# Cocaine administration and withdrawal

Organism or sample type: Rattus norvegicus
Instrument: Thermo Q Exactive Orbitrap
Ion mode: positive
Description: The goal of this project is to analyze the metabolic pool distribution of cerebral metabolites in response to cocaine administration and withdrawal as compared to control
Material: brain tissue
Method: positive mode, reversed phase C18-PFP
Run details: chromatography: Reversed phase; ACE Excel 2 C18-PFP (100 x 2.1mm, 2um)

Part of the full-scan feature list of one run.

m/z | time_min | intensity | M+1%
886.2 | 4.14 | 3.2e4 | -
665.5 | 4.14 | 1.3e5 | -
963.5 | 4.14 | 5.9e4 | 31
346.2 | 4.14 | 5.6e4 | -
438.4 | 4.14 | 4.9e4 | -
298.3 | 4.14 | 4.8e4 | -
451.3 | 4.14 | 4.5e4 | -
444.1 | 4.14 | 4.0e4 | -
657.0 | 4.14 | 3.7e4 | -
856.7 | 4.14 | 3.5e4 | -
347.3 | 4.14 | 3.0e4 | -
666.2 | 4.15 | 8.3e4 | -
810.6 | 4.15 | 7.9e4 | -
315.2 | 4.15 | 4.1e4 | -
299.2 | 4.15 | 3.8e4 | -
445.1 | 4.15 | 3.7e4 | -
314.3 | 4.15 | 3.6e4 | -
432.8 | 4.15 | 3.3e4 | -
811.1 | 4.16 | 1.3e5 | -
785.9 | 4.16 | 7.9e4 | -
316.1 | 4.16 | 3.8e4 | -
875.2 | 4.16 | 3.3e4 | -
837.5 | 4.16 | 3.0e4 | -
841.9 | 4.16 | 3.8e4 | -
885.9 | 4.17 | 9.0e4 | -
814.1 | 4.17 | 8.0e4 | -
688.2 | 4.17 | 7.8e4 | -
687.5 | 4.17 | 7.6e4 | -
877.2 | 4.17 | 6.5e4 | 78
876.1 | 4.17 | 6.0e4 | -
835.2 | 4.17 | 5.6e4 | -
224.2 | 4.17 | 5.5e4 | -
884.9 | 4.17 | 5.4e4 | -
821.5 | 4.17 | 5.2e4 | 31
827.7 | 4.17 | 4.9e4 | -
458.9 | 4.17 | 4.6e4 | -
881.6 | 4.17 | 4.5e4 | -
784.5 | 4.17 | 4.3e4 | -
447.4 | 4.17 | 4.2e4 | -
453.2 | 4.17 | 4.1e4 | -
